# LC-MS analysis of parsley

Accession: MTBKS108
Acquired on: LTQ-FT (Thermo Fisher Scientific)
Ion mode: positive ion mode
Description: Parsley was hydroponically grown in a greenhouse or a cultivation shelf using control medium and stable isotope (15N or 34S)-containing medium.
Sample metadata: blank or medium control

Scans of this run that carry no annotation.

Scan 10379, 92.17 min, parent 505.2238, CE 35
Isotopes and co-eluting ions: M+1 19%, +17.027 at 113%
(383.2967, 100);
(486.6751, 81);
(487.4157, 67);
(262.9605, 23);
(464.1524, 20);
(461.3784, 18);
(283.2431, 17);
(459.1945, 17);
(245.0994, 15);
(391.9907, 14);
(398.8626, 14);
(309.2107, 14);
(313.1237, 12);
(282.3340, 12);
(488.5180, 12);
(444.2320, 12);
(185.2193, 11);
(390.2146, 11);
(215.1664, 11);
(369.1866, 10);
(485.2278, 9);
(394.4106, 9);
(264.8014, 9);
(165.1621, 8);
(224.2337, 8);
(148.8268, 8);
(463.5410, 8);
(310.3334, 8);
(462.1876, 7);
(343.0736, 7);
(330.3674, 7);
(295.1949, 7);
(475.8037, 7);
(454.5124, 6);
(460.4334, 6);
(407.2332, 6)

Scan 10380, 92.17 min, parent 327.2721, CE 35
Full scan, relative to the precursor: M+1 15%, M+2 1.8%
(310.2469, 100);
(250.2827, 8);
(228.2819, 6);
(249.2198, 6);
(291.2939, 4);
(297.2314, 4);
(154.9427, 4);
(214.0862, 4);
(129.9380, 3);
(300.2577, 3)

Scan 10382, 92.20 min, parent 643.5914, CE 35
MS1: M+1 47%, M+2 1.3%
(625.1785, 100);
(561.6564, 47);
(590.9493, 42);
(626.4789, 37);
(612.0739, 34);
(579.3250, 23);
(634.3333, 22);
(498.8234, 20);
(541.3190, 18);
(519.2757, 18);
(386.9869, 18);
(556.5187, 15);
(542.5347, 15);
(601.8881, 15);
(301.0869, 14);
(616.3577, 14);
(566.3015, 14);
(513.9439, 12)

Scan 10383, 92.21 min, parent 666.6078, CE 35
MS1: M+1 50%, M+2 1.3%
(648.6119, 100);
(649.4135, 10);
(597.7324, 9);
(616.6057, 8);
(435.3364, 8);
(636.0314, 6);
(517.0774, 6);
(560.1960, 6);
(617.5659, 6);
(655.7423, 6);
(535.5399, 6);
(610.6474, 5);
(622.4227, 5);
(606.5844, 5);
(551.3372, 5);
(449.4344, 5);
(645.2462, 5);
(464.0524, 5);
(647.6920, 4);
(650.2454, 4);
(336.3618, 4);
(357.1924, 4);
(457.3712, 4);
(503.3342, 4);
(594.1231, 4);
(608.6177, 3)

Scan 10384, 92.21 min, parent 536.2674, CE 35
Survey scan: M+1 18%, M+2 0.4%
(505.2193, 100);
(399.0338, 10);
(385.1899, 9);
(518.2120, 8)

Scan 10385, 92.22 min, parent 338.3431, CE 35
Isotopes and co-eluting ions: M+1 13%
(321.3947, 100);
(135.1163, 5);
(212.2588, 5);
(268.2997, 5);
(162.9706, 5);
(149.0880, 5);
(184.1383, 5);
(296.7796, 4);
(254.3109, 4);
(123.0295, 4);
(127.9525, 4);
(198.2087, 4);
(109.0520, 3)

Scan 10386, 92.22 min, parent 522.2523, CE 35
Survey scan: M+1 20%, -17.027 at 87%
(505.3547, 100);
(504.7296, 74);
(503.5745, 30);
(220.1232, 10);
(286.1219, 7);
(494.2486, 7);
(465.4129, 6);
(475.9039, 4);
(460.3870, 4);
(454.8662, 4);
(278.2879, 4);
(297.1950, 3)

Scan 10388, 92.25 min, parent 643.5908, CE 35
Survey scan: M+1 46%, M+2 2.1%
(625.4418, 100);
(371.3663, 36);
(601.6898, 35);
(371.9730, 34);
(633.9756, 27);
(531.6760, 24);
(495.7110, 17);
(347.9724, 15);
(329.2465, 14);
(606.9728, 13);
(597.1489, 12);
(387.0148, 12);
(327.2286, 12);
(189.0460, 11);
(543.1036, 10);
(473.4521, 9)

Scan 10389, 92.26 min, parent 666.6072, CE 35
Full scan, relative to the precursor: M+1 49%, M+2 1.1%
(647.8680, 100);
(585.3497, 36);
(648.5162, 34);
(617.6696, 19);
(646.2077, 18);
(520.3194, 17);
(593.5563, 17);
(657.5564, 16);
(414.4252, 15);
(341.2156, 14);
(624.6306, 13);
(540.5723, 13);
(418.9625, 12);
(634.1537, 12);
(620.2763, 11);
(237.2750, 11);
(518.1595, 10);
(547.3676, 9);
(438.0058, 9);
(592.1960, 9);
(202.8765, 8)

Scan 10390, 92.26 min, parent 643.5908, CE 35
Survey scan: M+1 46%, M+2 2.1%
(627.3278, 100);
(626.4227, 46);
(317.2957, 40);
(577.5624, 39);
(635.3788, 33);
(249.1213, 27);
(608.6378, 27);
(431.4025, 26);
(465.2350, 26);
(598.2196, 26);
(613.1094, 26);
(523.0352, 21);
(521.3470, 20);
(602.4625, 20);
(592.6833, 19);
(604.4579, 17);
(601.4987, 16);
(403.1339, 16);
(600.0846, 14);
(357.2064, 14);
(251.1525, 13);
(263.1438, 13);
(594.8825, 11);
(451.2963, 9)

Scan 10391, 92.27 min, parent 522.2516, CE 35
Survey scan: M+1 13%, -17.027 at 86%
(505.2260, 100);
(504.5420, 36);
(503.6702, 30);
(296.2545, 14);
(491.2741, 7);
(463.6904, 7);
(389.3340, 7);
(283.3447, 6);
(269.2628, 6);
(499.9781, 6);
(493.2485, 6);
(473.5405, 6);
(448.0055, 4);
(385.1110, 4);
(213.1652, 4);
(349.2966, 4);
(285.3107, 3);
(446.3984, 3);
(455.7158, 3)

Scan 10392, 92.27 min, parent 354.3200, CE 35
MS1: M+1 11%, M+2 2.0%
(313.2456, 100);
(331.0065, 51);
(336.3019, 10);
(295.3429, 5)

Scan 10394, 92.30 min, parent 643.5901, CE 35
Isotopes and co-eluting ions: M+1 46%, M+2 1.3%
(625.6503, 100);
(634.0179, 93);
(601.6453, 89);
(608.3224, 44);
(391.7822, 37);
(424.1990, 33);
(545.5583, 30);
(313.3105, 26);
(443.3935, 24);
(285.0754, 24);
(382.0538, 21);
(599.9799, 21);
(622.2643, 20);
(543.6266, 20);
(626.4637, 20);
(385.3992, 19);
(568.5148, 18);
(590.7187, 18);
(415.9949, 17);
(607.3682, 17);
(283.3057, 16);
(556.3443, 14);
(602.4358, 14);
(533.7927, 14);
(359.3359, 11)

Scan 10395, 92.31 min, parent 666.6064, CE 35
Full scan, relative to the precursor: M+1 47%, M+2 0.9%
(648.5125, 100);
(635.8495, 19);
(586.4566, 16);
(620.2487, 15);
(525.6959, 14);
(654.0820, 14);
(649.9036, 13);
(481.5571, 12);
(629.2679, 12);
(642.9216, 12);
(413.2690, 12);
(625.5596, 12);
(319.9427, 11);
(369.1968, 10);
(548.2341, 9);
(552.0638, 9);
(328.0541, 6)

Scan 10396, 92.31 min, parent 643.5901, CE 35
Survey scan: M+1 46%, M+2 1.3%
(627.2880, 100);
(626.3052, 80);
(507.4278, 42);
(267.0711, 27);
(223.1004, 19);
(502.4142, 19);
(254.3163, 19);
(564.2667, 16);
(325.1853, 15);
(567.4068, 15);
(321.3530, 15);
(597.8661, 15);
(249.1314, 15);
(625.1160, 14);
(574.6116, 12);
(295.3006, 12)

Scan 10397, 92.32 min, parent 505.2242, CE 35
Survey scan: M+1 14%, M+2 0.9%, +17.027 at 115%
(383.1724, 100);
(487.0905, 81);
(263.0268, 32);
(369.1843, 26);
(398.8025, 23);
(487.7274, 17);
(245.2063, 14);
(222.9308, 13);
(447.4384, 12);
(403.3221, 11);
(387.4445, 10);
(214.9796, 9);
(299.9566, 8);
(416.2299, 8);
(157.1105, 8);
(184.8909, 6);
(312.1152, 6);
(455.3668, 5);
(264.8997, 5);
(281.3450, 5);
(230.9484, 5);
(393.4806, 5);
(473.1616, 5);
(351.3143, 5);
(294.2184, 5);
(313.1650, 4);
(459.4315, 4)

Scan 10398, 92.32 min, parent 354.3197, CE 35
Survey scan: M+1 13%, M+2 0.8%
(313.2665, 100);
(331.1634, 46);
(336.2150, 8);
(295.2273, 7)

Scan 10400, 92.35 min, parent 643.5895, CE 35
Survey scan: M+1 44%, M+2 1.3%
(627.2543, 100);
(577.3163, 74);
(626.2170, 59);
(523.4556, 40);
(603.0034, 39);
(552.3640, 35);
(365.2305, 28);
(535.5220, 28);
(568.6712, 27);
(591.3834, 25);
(613.1439, 24);
(559.1539, 24);
(337.2625, 22);
(453.3672, 20);
(595.0945, 19);
(319.3256, 19);
(625.2408, 18);
(442.5366, 17);
(617.7265, 16);
(264.1566, 16);
(627.9733, 14);
(537.5602, 13);
(448.3209, 12)

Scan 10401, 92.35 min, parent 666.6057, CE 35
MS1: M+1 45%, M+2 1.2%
(649.5067, 100);
(650.2011, 30);
(623.5181, 26);
(625.8273, 25);
(448.2857, 21);
(331.2908, 18);
(586.4987, 15);
(369.1542, 15);
(580.0394, 14);
(582.6514, 12);
(481.1456, 12);
(503.2780, 12);
(598.9553, 12);
(604.5532, 12);
(596.2194, 11);
(570.3585, 10);
(594.6526, 10);
(624.2509, 10);
(257.0047, 9);
(636.1403, 8);
(626.4847, 8);
(621.6772, 8);
(279.2867, 8);
(406.7009, 7);
(285.2840, 7);
(372.0680, 6);
(271.2253, 5)

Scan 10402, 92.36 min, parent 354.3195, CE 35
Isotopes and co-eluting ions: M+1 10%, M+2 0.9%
(313.2134, 100);
(331.0856, 50);
(336.3043, 8);
(295.2678, 7)

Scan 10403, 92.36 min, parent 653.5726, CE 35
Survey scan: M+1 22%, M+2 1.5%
(635.6302, 100);
(383.3353, 34);
(403.4276, 11);
(389.3766, 9);
(406.8757, 7);
(201.2005, 7);
(611.9648, 6);
(401.4552, 6);
(599.7229, 5);
(355.3071, 5);
(243.1562, 4);
(369.1653, 3);
(526.3248, 3);
(637.2827, 3)

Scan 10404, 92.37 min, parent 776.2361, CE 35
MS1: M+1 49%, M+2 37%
(281.1590, 100);
(740.7691, 91);
(503.0344, 36);
(445.1061, 29);
(371.1038, 28);
(757.7388, 26);
(429.1818, 19);
(355.2047, 18);
(603.9523, 18);
(269.0941, 14);
(753.1843, 14);
(732.9091, 13);
(746.7178, 10);
(720.9679, 10);
(724.4333, 8);
(568.6464, 8);
(297.1931, 8);
(524.1539, 8);
(519.3660, 7);
(719.3668, 7);
(585.1450, 7);
(675.0049, 7);
(523.4733, 6);
(265.1700, 6);
(563.4597, 6);
(340.9579, 6);
(610.6072, 6);
(700.0827, 6);
(664.7076, 6);
(758.8443, 5)

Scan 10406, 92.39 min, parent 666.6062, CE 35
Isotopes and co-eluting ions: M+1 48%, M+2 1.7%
(649.5125, 100);
(631.7066, 24);
(644.4334, 16);
(469.6852, 13);
(443.4155, 12);
(658.3836, 12);
(433.3862, 12);
(429.0251, 11);
(253.2365, 9);
(524.0963, 8);
(502.4437, 7);
(643.0732, 7);
(388.4448, 7);
(279.0955, 6);
(620.8547, 6);
(622.6010, 6);
(599.5960, 6);
(367.3088, 5);
(630.5014, 4);
(586.1613, 3)

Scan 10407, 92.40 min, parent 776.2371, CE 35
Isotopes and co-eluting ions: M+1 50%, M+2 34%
(740.5294, 100);
(281.1127, 86);
(502.9559, 83);
(757.3796, 60);
(371.2173, 37);
(355.1977, 32);
(429.3083, 24);
(266.8166, 19);
(752.8758, 16);
(739.7655, 16);
(688.7532, 15);
(591.1496, 13);
(758.2275, 13);
(715.8218, 12);
(325.2473, 12);
(451.5397, 12);
(574.6599, 11);
(685.5990, 11);
(730.1279, 11);
(662.7414, 10);
(361.6845, 10);
(340.8652, 10);
(519.1859, 9);
(541.1681, 9);
(513.4010, 9);
(497.8099, 9);
(383.3218, 9);
(445.0178, 7);
(594.1688, 7);
(704.5393, 7);
(655.0030, 7);
(298.9655, 7);
(369.0033, 6);
(712.5156, 6);
(751.8937, 6);
(744.2130, 6)

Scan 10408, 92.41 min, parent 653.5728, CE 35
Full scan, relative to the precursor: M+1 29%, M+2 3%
(635.6682, 100);
(383.4368, 27);
(634.9803, 17);
(401.2472, 12);
(389.3933, 6);
(355.2784, 5);
(457.2805, 4);
(403.7097, 4);
(369.2879, 4);
(324.3056, 3)

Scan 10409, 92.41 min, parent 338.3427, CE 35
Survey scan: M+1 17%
(321.3752, 100);
(254.2460, 11);
(282.3090, 9);
(226.2811, 7);
(163.1269, 7);
(240.2656, 7);
(198.2392, 5);
(149.0132, 5);
(111.0003, 5);
(135.0775, 5);
(191.1917, 4);
(212.2539, 4);
(108.9989, 4);
(128.0052, 3);
(177.1102, 3);
(184.1909, 3)

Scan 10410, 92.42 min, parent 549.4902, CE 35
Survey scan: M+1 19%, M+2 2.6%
(531.2490, 100);
(530.5247, 83);
(239.1819, 53);
(503.4246, 47);
(531.9304, 39);
(482.2974, 33);
(237.2144, 27);
(489.2589, 24);
(518.3222, 17);
(498.1568, 14);
(459.3668, 14);
(513.7409, 13);
(507.9957, 11);
(214.1732, 10);
(522.1429, 9);
(501.5688, 9);
(517.2546, 8);
(532.5798, 8)

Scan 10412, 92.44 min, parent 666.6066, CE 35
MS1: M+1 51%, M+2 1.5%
(649.6063, 100);
(415.3569, 35);
(626.6605, 30);
(657.9647, 23);
(507.4429, 19);
(599.0475, 19);
(435.1101, 16);
(580.4305, 15);
(508.3629, 15);
(217.0409, 14);
(631.9234, 13);
(596.2053, 13);
(560.9708, 12);
(527.4662, 12);
(253.1390, 12);
(644.9793, 12);
(622.3698, 12);
(279.3340, 11);
(308.9177, 10);
(488.3613, 10);
(612.7963, 10);
(593.4203, 9)

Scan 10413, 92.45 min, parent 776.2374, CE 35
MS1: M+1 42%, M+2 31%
(740.7590, 100);
(429.1339, 97);
(281.0655, 91);
(370.9521, 51);
(758.0831, 47);
(503.3068, 43);
(444.9917, 32);
(341.0525, 18);
(355.0372, 17);
(502.6772, 17);
(518.8643, 17);
(734.0977, 13);
(702.5008, 12);
(475.2573, 9);
(491.5685, 9);
(344.7675, 8);
(493.2388, 7);
(547.6218, 7);
(591.2095, 7);
(250.8692, 7);
(744.4789, 7);
(616.5726, 7);
(634.8454, 6);
(714.5789, 6);
(296.9122, 6);
(521.0889, 6);
(730.7729, 6);
(599.5947, 5);
(298.9129, 5);
(760.7251, 4);
(428.4102, 4)

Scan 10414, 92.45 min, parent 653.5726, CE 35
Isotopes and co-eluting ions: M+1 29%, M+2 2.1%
(635.7383, 100);
(383.2575, 31);
(401.3464, 14);
(355.3877, 11);
(635.1235, 10);
(369.2554, 9);
(389.3557, 9);
(201.0172, 7);
(403.4053, 6);
(420.7426, 6);
(215.1767, 5);
(616.1295, 5);
(631.6306, 4);
(439.5215, 4);
(349.3476, 4);
(636.6899, 3);
(612.1659, 3);
(332.6942, 3)

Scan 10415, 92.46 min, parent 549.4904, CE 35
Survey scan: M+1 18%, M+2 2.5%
(531.0938, 100);
(503.4764, 19);
(540.6743, 19);
(513.9889, 15);
(491.4978, 15);
(506.4016, 13);
(531.9037, 11);
(211.9499, 11);
(517.4890, 11);
(376.0648, 10);
(237.2887, 10);
(518.2075, 9);
(385.3134, 9);
(283.3454, 9);
(435.5056, 9);
(297.3119, 8);
(417.3272, 8);
(504.4694, 8);
(403.2385, 7);
(477.0463, 7);
(346.3076, 7);
(351.8245, 7);
(511.0084, 7);
(387.2896, 7);
(447.8024, 7);
(529.2092, 7);
(371.0506, 6);
(257.2474, 6);
(443.1553, 6);
(539.9274, 6);
(203.0723, 5);
(414.8461, 5)

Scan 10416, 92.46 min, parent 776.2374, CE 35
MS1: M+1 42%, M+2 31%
(740.6408, 100);
(281.0522, 74);
(503.2378, 70);
(758.5490, 65);
(741.6739, 50);
(429.1317, 48);
(371.0253, 31);
(372.1887, 29);
(281.9837, 23);
(759.2961, 20);
(266.9155, 20);
(446.0288, 19);
(723.1235, 17);
(648.7058, 16);
(504.0797, 15);
(760.6249, 15);
(679.2538, 14);
(623.6227, 12);
(355.1616, 12);
(423.3395, 11);
(519.1030, 11);
(487.2479, 11);
(251.0900, 11);
(649.7051, 11);
(562.3498, 10);
(732.7535, 10);
(417.2066, 10);
(444.7479, 10);
(522.8481, 10);
(759.9445, 9);
(509.3013, 9);
(635.3618, 9);
(578.2876, 9);
(719.6706, 8);
(341.9933, 7);
(531.4310, 7)

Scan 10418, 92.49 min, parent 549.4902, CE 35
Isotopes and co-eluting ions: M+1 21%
(531.5579, 100);
(239.1569, 95);
(530.8480, 48);
(299.3736, 41);
(312.9921, 41);
(362.0236, 20);
(487.4893, 20);
(503.3830, 20);
(484.2451, 19);
(508.0865, 16);
(462.2132, 16);
(309.3840, 15);
(521.0519, 15);
(203.1753, 14);
(188.1449, 14);
(533.6962, 13);
(435.2320, 12);
(219.1614, 11);
(235.9256, 11);
(345.1700, 10);
(464.0893, 10);
(264.2568, 10);
(307.2048, 10);
(528.8751, 10);
(188.9470, 9);
(229.1430, 9);
(341.2919, 9);
(466.7369, 8);
(431.8412, 6);
(255.2221, 6)

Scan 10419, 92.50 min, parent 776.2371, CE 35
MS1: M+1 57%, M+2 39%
(740.5538, 100);
(281.0991, 86);
(741.5771, 71);
(429.1550, 70);
(759.4363, 54);
(504.1378, 51);
(503.0349, 46);
(445.1931, 38);
(370.7020, 33);
(282.2536, 32);
(371.7736, 30);
(758.3765, 28);
(523.3582, 22);
(267.1452, 19);
(754.3352, 17);
(509.3596, 16);
(621.6914, 14);
(354.6842, 13);
(279.0054, 12);
(447.3579, 12);
(325.0443, 12);
(678.3480, 11);
(560.6324, 11);
(753.4883, 10);
(446.0130, 10);
(661.6769, 10);
(519.8030, 10);
(683.6293, 10);
(248.9617, 10);
(441.3521, 9);
(689.3732, 9);
(730.5792, 9);
(430.2579, 9);
(627.2496, 9);
(635.3337, 9);
(230.9260, 9)

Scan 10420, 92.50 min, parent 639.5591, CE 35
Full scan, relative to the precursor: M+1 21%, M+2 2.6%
(621.4420, 100);
(389.3431, 50);
(406.7269, 27);
(387.3606, 19);
(371.3436, 16);
(611.9524, 15);
(369.2878, 12);
(611.3319, 11);
(598.3765, 7);
(587.6441, 5);
(593.5131, 5);
(288.1387, 5);
(622.4066, 5);
(405.4927, 5);
(430.0671, 4);
(620.3599, 4);
(417.4675, 4);
(204.9916, 4);
(483.9650, 4);
(404.6851, 3);
(292.3148, 3);
(200.9634, 3)

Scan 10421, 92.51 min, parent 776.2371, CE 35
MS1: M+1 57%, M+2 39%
(759.8222, 100);
(281.0600, 91);
(429.0874, 76);
(732.1573, 66);
(742.5565, 65);
(447.2107, 61);
(502.8647, 41);
(272.8032, 38);
(495.2383, 30);
(605.2925, 25);
(741.4445, 22);
(373.0391, 22);
(518.7074, 21);
(357.2246, 20);
(227.1057, 20);
(747.0246, 20);
(505.2033, 18);
(267.0960, 17);
(248.9571, 15);
(521.1068, 15);
(547.4721, 15);
(370.9108, 14);
(692.5651, 14);
(265.1491, 14);
(431.1874, 14);
(760.8759, 14);
(551.9495, 13);
(524.5512, 13);
(417.2273, 12);
(545.5601, 12);
(298.1561, 12);
(445.0768, 12);
(328.8097, 12);
(281.9387, 12);
(725.0775, 11);
(341.3313, 11)

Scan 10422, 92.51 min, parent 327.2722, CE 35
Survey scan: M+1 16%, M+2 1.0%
(310.2975, 100);
(309.2640, 42);
(249.2426, 6);
(213.1587, 6);
(128.9577, 6);
(250.2337, 6);
(292.2988, 6);
(282.2748, 5);
(155.0052, 4);
(227.1146, 4);
(142.9749, 3);
(228.2486, 3);
(129.9050, 3);
(96.8895, 3)

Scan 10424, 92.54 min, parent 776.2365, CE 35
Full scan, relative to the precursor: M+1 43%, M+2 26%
(281.3099, 100);
(503.0142, 82);
(741.1160, 78);
(759.3407, 78);
(741.8847, 60);
(428.9987, 55);
(355.1100, 26);
(371.0903, 23);
(764.9084, 18);
(655.9005, 16);
(430.4181, 15);
(743.4444, 15);
(520.1426, 15);
(267.1498, 14);
(356.0556, 12);
(758.1874, 12);
(724.3704, 12);
(296.8796, 11);
(745.6921, 10);
(541.1831, 10);
(636.0031, 8);
(522.2573, 8);
(565.0383, 8);
(707.6929, 8);
(223.1039, 8);
(372.1899, 7);
(490.4449, 7);
(702.1870, 7);
(424.8132, 6);
(591.1069, 6)

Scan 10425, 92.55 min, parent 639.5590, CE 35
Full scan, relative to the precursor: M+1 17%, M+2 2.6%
(389.3881, 100);
(621.5237, 98);
(407.2133, 30);
(611.7706, 24);
(387.2706, 13);
(371.1501, 12);
(612.5923, 11);
(468.9090, 10);
(583.1363, 9);
(313.1872, 7);
(379.0626, 6);
(232.8866, 6);
(369.2004, 6);
(553.4612, 5);
(425.1334, 5);
(630.2571, 5);
(385.2312, 5);
(245.0729, 5);
(218.9070, 4);
(345.0375, 4);
(610.8111, 4);
(567.9089, 4);
(595.8245, 4);
(617.5344, 4);
(467.7539, 4);
(593.9858, 4);
(575.6942, 4);
(500.8503, 4);
(622.2986, 4);
(205.0729, 3);
(549.3543, 3)

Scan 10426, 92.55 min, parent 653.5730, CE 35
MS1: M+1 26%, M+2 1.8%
(636.0609, 100);
(636.8141, 59);
(383.2397, 56);
(389.3531, 25);
(384.3015, 24);
(401.1556, 19);
(201.1333, 15);
(407.9317, 11);
(215.1253, 10);
(369.2687, 10);
(355.2922, 9);
(191.0051, 8);
(319.1965, 7);
(381.2800, 6);
(443.3614, 6);
(204.9464, 6);
(257.2968, 6);
(322.9562, 5);
(219.0518, 5);
(453.7049, 5);
(442.3317, 5);
(282.2904, 4);
(644.7545, 4);
(633.6308, 4);
(607.9774, 4);
(419.1129, 4);
(468.8188, 4);
(566.2271, 4);
(252.1960, 4);
(393.2929, 4);
(525.3785, 3);
(285.8366, 3);
(564.3718, 3)
